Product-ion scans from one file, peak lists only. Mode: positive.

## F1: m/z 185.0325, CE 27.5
71.3039 / 579; 71.3082 / 799; 73.3336 / 679; 89.7813 / 710; 95.2586 / 790; 101.0089 / 872; 131.0192 / 999

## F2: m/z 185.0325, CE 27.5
58.6170 / 502; 69.4620 / 675; 70.3269 / 999; 70.3301 / 798; 91.4837 / 501; 123.5324 / 539; 138.9019 / 616

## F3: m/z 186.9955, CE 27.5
104.9928 / 999

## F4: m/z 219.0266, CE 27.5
84.9093 / 534; 99.0250 / 485; 156.8237 / 512; 171.0173 / 547; 219.0276 / 999

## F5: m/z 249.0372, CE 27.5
69.9230 / 154; 94.9300 / 818; 99.1353 / 138; 249.0371 / 999

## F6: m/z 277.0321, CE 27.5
84.0449 / 74; 84.0815 / 141; 97.0293 / 126; 101.0090 / 110; 113.0711 / 131; 146.0211 / 126; 148.9709 / 57; 173.0297 / 82
262.3210 / 62; 277.0320 / 999

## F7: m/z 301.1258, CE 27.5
70.0658 / 6; 72.0814 / 9; 86.0971 / 11; 221.0499 / 9; 301.1258 / 999

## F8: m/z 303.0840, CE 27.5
69.0338 / 339; 71.0499 / 895; 72.0814 / 318; 76.0855 / 342; 98.0606 / 871; 98.9757 / 408; 99.0446 / 982; 116.0711 / 619
119.0037 / 368; 119.0184 / 353; 303.0815 / 999

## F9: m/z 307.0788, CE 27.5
52.7892 / 49; 56.3033 / 44; 60.2239 / 52; 69.8693 / 187; 72.5732 / 71; 81.3948 / 46; 91.8344 / 50; 94.4094 / 52
108.9394 / 57; 133.8275 / 51; 307.0768 / 999

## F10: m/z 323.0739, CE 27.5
69.7824 / 133; 69.7863 / 147; 77.9347 / 58; 79.3425 / 61; 98.2330 / 85; 103.1150 / 59; 113.8294 / 74; 323.0735 / 999

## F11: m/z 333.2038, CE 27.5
83.0495 / 5; 88.0759 / 10; 98.9845 / 14; 195.0995 / 10; 315.9248 / 5; 333.2035 / 999

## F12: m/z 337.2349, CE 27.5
69.6272 / 12; 319.2236 / 7; 337.2349 / 999

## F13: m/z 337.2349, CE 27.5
67.0552 / 8; 69.0707 / 8; 81.0704 / 10; 86.0969 / 10; 91.0548 / 9; 108.0450 / 11; 181.1569 / 7; 312.7029 / 8
337.2346 / 999

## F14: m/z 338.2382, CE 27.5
53.9280 / 19; 71.0679 / 17; 88.9845 / 13; 93.0706 / 18; 95.0496 / 17; 116.9862 / 35; 191.9917 / 20; 274.9739 / 20
292.9857 / 19; 338.2377 / 999

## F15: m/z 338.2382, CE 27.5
62.0609 / 13; 67.0549 / 13; 67.0761 / 10; 81.0706 / 26; 83.0866 / 12; 91.0549 / 13; 93.0703 / 20; 95.0857 / 11
98.9758 / 20; 274.9756 / 27; 275.0150 / 10; 292.9841 / 18; 320.2268 / 22; 321.2425 / 23; 338.2380 / 999

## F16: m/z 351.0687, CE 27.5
53.4041 / 25; 68.7059 / 28; 69.2603 / 58; 69.2643 / 147; 130.4175 / 25; 142.9171 / 28; 171.4877 / 29; 195.6215 / 32
208.4868 / 31; 243.9016 / 33; 314.4807 / 30; 351.0686 / 999

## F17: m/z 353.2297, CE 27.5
95.0523 / 7; 95.1140 / 7; 169.9961 / 7; 201.0801 / 7; 353.2296 / 999

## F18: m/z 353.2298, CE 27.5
235.1296 / 5; 335.2188 / 12; 353.2297 / 999

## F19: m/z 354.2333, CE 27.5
55.0552 / 10; 67.0552 / 24; 69.0708 / 14; 71.0494 / 9; 79.0549 / 19; 81.0705 / 19; 82.0737 / 8; 91.0549 / 12
93.0554 / 8; 93.0706 / 10; 95.0863 / 16; 105.0702 / 13; 107.0861 / 10; 294.2434 / 10; 304.8608 / 8; 354.2332 / 999

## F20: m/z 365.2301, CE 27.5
69.8964 / 13; 69.9001 / 6; 79.0550 / 5; 81.0706 / 7; 93.0707 / 5; 105.0703 / 5; 107.0858 / 5; 185.0411 / 11
203.0528 / 14; 249.1490 / 6; 347.2223 / 7; 365.2299 / 999

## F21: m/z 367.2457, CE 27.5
67.0549 / 16; 81.0706 / 27; 83.0866 / 12; 91.0549 / 18; 93.0707 / 20; 95.0497 / 18; 95.0861 / 19; 105.0702 / 17
133.1009 / 11; 229.0752 / 28; 247.0866 / 18; 293.2110 / 16; 304.0648 / 13; 324.2983 / 13; 367.2457 / 999

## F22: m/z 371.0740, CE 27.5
64.8829 / 468; 69.0343 / 678; 84.0816 / 999; 181.0227 / 536; 371.0739 / 950

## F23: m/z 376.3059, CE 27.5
146.1917 / 780; 167.0706 / 999; 299.2195 / 968

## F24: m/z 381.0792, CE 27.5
52.3147 / 36; 60.1858 / 30; 62.8418 / 32; 69.2033 / 54; 69.2075 / 215; 87.9445 / 31; 97.5723 / 31; 168.2301 / 35
201.0161 / 46; 381.0796 / 999

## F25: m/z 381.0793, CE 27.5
118.1538 / 40; 191.9318 / 39; 239.9959 / 42; 321.1041 / 44; 381.0793 / 999

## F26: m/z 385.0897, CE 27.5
56.9656 / 93; 70.0659 / 222; 112.0872 / 78; 136.0611 / 94; 160.1126 / 124; 178.1236 / 105; 179.0620 / 88; 224.1289 / 121
385.0900 / 999

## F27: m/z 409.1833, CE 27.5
69.2158 / 24; 203.0530 / 16; 409.1833 / 999

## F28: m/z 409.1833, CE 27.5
86.0969 / 5; 145.1010 / 5; 203.0524 / 15; 247.1335 / 5; 409.1832 / 999

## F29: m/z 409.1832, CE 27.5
67.0549 / 11; 69.0341 / 7; 79.0550 / 9; 81.0342 / 7; 81.0705 / 9; 85.0290 / 19; 85.0655 / 18; 87.0081 / 6
91.0549 / 9; 93.0703 / 7; 95.0497 / 8; 97.0290 / 6; 105.0703 / 13; 107.0857 / 7; 109.0291 / 7; 119.0860 / 9
127.0393 / 8; 133.1014 / 6; 145.0858 / 15; 229.1221 / 11; 247.1310 / 14; 409.1834 / 999

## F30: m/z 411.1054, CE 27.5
61.9346 / 84; 70.0659 / 201; 70.9707 / 142; 85.0292 / 120; 85.0652 / 105; 86.0972 / 119; 97.0288 / 102; 105.1232 / 94
113.0734 / 84; 136.0623 / 280; 171.9916 / 83; 177.0549 / 128; 197.0896 / 109; 249.1138 / 104; 264.1686 / 115; 310.1721 / 170
411.1097 / 999

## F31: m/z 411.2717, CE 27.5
69.0705 / 7; 92.0724 / 6; 93.0710 / 6; 244.8464 / 7; 411.2716 / 999

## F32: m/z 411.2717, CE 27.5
95.0862 / 9; 121.1012 / 9; 190.2010 / 9; 386.3428 / 9; 411.2715 / 999

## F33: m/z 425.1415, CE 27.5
69.0611 / 16; 69.0651 / 6; 293.1003 / 19; 299.0445 / 6; 425.1415 / 999

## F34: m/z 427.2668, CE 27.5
70.0659 / 5; 81.0707 / 5; 91.0548 / 5; 95.0862 / 6; 109.1017 / 7; 165.0913 / 10; 427.2666 / 999

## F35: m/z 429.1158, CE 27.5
86.9095 / 40; 98.9764 / 37; 121.0916 / 31; 217.1116 / 37; 429.1159 / 999

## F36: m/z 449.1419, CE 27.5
85.0289 / 13; 86.0969 / 16; 98.9757 / 23; 121.8312 / 11; 143.0187 / 11; 163.0390 / 23; 287.0562 / 12; 320.0121 / 13
449.1414 / 999

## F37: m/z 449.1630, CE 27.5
86.0971 / 5; 98.9760 / 8; 154.9324 / 5; 214.9547 / 11; 226.9558 / 5; 232.9646 / 13; 245.0510 / 11; 286.9750 / 6
287.0553 / 9; 287.1109 / 18; 334.9944 / 7; 347.0956 / 6; 363.0901 / 12; 365.1070 / 5; 389.0423 / 7; 407.0536 / 15
449.1630 / 999

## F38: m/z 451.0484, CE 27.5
63.9007 / 8; 286.1346 / 9; 391.0269 / 12; 451.0488 / 999

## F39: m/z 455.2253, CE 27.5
55.0551 / 12; 86.0972 / 12; 91.0548 / 15; 93.0708 / 14; 95.0861 / 19; 100.1124 / 20; 105.0702 / 19; 107.0859 / 17
119.0496 / 11; 119.0858 / 19; 121.1016 / 11; 131.0858 / 15; 133.1011 / 14; 145.1015 / 17; 173.1331 / 14; 201.1642 / 17
203.0533 / 14; 210.1497 / 11; 275.1620 / 14; 293.1727 / 11; 383.1681 / 11; 455.2255 / 999

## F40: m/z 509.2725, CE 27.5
81.0706 / 7; 93.0705 / 5; 95.0860 / 8; 105.0705 / 6; 107.0860 / 7; 109.1016 / 6; 119.0858 / 8; 121.1016 / 7
133.1014 / 7; 233.1545 / 5; 509.2715 / 999

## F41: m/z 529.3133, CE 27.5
67.0551 / 8; 71.0864 / 6; 79.0548 / 6; 81.0704 / 6; 86.0971 / 5; 95.0861 / 8; 119.0864 / 5; 195.0042 / 11
196.8390 / 5; 256.2648 / 8; 353.1938 / 7; 529.3135 / 999

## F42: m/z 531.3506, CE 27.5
203.0527 / 158; 351.2869 / 144; 352.2920 / 8; 531.3505 / 999

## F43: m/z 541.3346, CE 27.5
57.0706 / 8; 69.0706 / 5; 70.0659 / 7; 71.0863 / 6; 88.0763 / 9; 102.0919 / 6; 203.0526 / 11; 256.2632 / 16
311.2944 / 16; 312.2971 / 7; 541.3342 / 999

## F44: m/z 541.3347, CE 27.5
57.0708 / 12; 70.0658 / 10; 71.0863 / 9; 88.0763 / 15; 102.0919 / 10; 256.2635 / 22; 257.2671 / 8; 284.2964 / 6
311.2941 / 23; 312.2986 / 7; 541.3348 / 999

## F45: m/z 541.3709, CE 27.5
55.0553 / 6; 69.0710 / 5; 79.0551 / 5; 81.0709 / 10; 83.0867 / 5; 88.0764 / 5; 93.0710 / 5; 95.0863 / 10
105.0708 / 7; 107.0863 / 6; 109.1020 / 8; 119.0864 / 10; 121.1017 / 10; 131.0862 / 6; 133.1016 / 6; 143.0862 / 5
159.1180 / 5; 233.1524 / 6; 311.2950 / 11; 437.3046 / 6; 523.3020 / 6; 541.3715 / 999

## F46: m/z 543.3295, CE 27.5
69.6278 / 14; 481.3290 / 18; 499.3391 / 41; 543.3293 / 999

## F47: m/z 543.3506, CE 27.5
55.0551 / 10; 57.0707 / 10; 67.0552 / 11; 69.0706 / 13; 71.0862 / 5; 79.0551 / 8; 81.0705 / 16; 83.0499 / 5
83.0862 / 10; 88.0764 / 8; 93.0705 / 8; 95.0862 / 13; 97.0652 / 5; 97.1018 / 8; 105.0705 / 5; 107.0861 / 5
117.0550 / 16; 135.1169 / 6; 235.2066 / 7; 253.2168 / 9; 312.2973 / 7; 543.3504 / 999

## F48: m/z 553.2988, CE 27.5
95.0861 / 5; 105.0702 / 6; 119.0861 / 6; 121.1014 / 6; 133.1017 / 5; 353.1727 / 5; 391.2462 / 13; 431.1889 / 6
553.2986 / 999

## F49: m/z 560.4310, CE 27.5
60.0453 / 443; 67.0552 / 304; 69.0708 / 255; 79.0548 / 227; 81.0705 / 428; 89.9331 / 226; 95.0859 / 579; 103.9502 / 223
105.8469 / 235; 107.0860 / 407; 109.1016 / 400; 111.0813 / 216; 119.0860 / 254; 121.1018 / 322; 122.0066 / 218; 167.1336 / 286
331.7681 / 253; 402.3912 / 300; 446.2110 / 233; 542.4371 / 403; 545.6755 / 234; 560.4282 / 999

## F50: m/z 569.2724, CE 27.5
79.0544 / 22; 81.0704 / 22; 83.0496 / 22; 93.0701 / 32; 95.0858 / 36; 99.0436 / 18; 105.0700 / 40; 107.0853 / 24
109.1012 / 19; 119.0852 / 49; 121.1008 / 64; 123.0799 / 65; 123.1173 / 21; 133.1009 / 22; 135.0808 / 24; 135.1163 / 24
145.1003 / 30; 147.0786 / 20; 327.2276 / 19; 520.1226 / 21; 551.2776 / 37; 569.2675 / 999

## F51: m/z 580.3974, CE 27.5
67.0550 / 543; 69.0706 / 602; 74.0963 / 428; 81.0706 / 878; 93.0702 / 999; 95.0860 / 926; 105.0707 / 567; 119.0863 / 592
121.1012 / 492; 136.0630 / 547; 145.1015 / 626; 157.1012 / 579; 419.0793 / 476; 508.0195 / 474; 580.3922 / 825

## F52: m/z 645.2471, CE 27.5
55.0550 / 181; 67.0550 / 323; 81.0706 / 461; 89.0604 / 382; 91.0550 / 295; 93.0706 / 350; 95.0860 / 189; 105.0707 / 154
107.0857 / 241; 109.1015 / 243; 133.0859 / 266; 179.1423 / 179; 192.2223 / 142; 277.2201 / 170; 357.1273 / 156; 426.1922 / 171
645.2469 / 999

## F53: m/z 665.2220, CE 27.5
95.0500 / 5; 95.0860 / 6; 105.0705 / 5; 107.0862 / 5; 119.0860 / 7; 665.2217 / 999

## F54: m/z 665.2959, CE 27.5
119.0495 / 19; 153.0183 / 46; 271.0602 / 999; 272.0637 / 61

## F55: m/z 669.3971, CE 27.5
69.0988 / 7; 69.1028 / 20; 463.2677 / 6; 637.2626 / 5; 669.3976 / 999

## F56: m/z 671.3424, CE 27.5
119.0490 / 13; 153.0184 / 43; 271.0600 / 999; 272.0635 / 65

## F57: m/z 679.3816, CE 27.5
95.0864 / 5; 169.0474 / 49; 461.2492 / 13; 463.2679 / 12; 679.3816 / 999

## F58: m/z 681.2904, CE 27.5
135.0442 / 15; 153.0183 / 48; 287.0550 / 999; 288.0584 / 61

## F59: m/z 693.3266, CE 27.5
119.0495 / 14; 153.0182 / 41; 271.0600 / 999; 272.0633 / 56

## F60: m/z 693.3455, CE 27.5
56.0367 / 9; 71.3241 / 10; 193.0506 / 13; 693.3458 / 999

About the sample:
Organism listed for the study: Platycodon grandiflorus
Acquired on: Q Exactive
Title: Reference metabolome of Platycodon grandiflorus, several tissues, redundant spectra removed
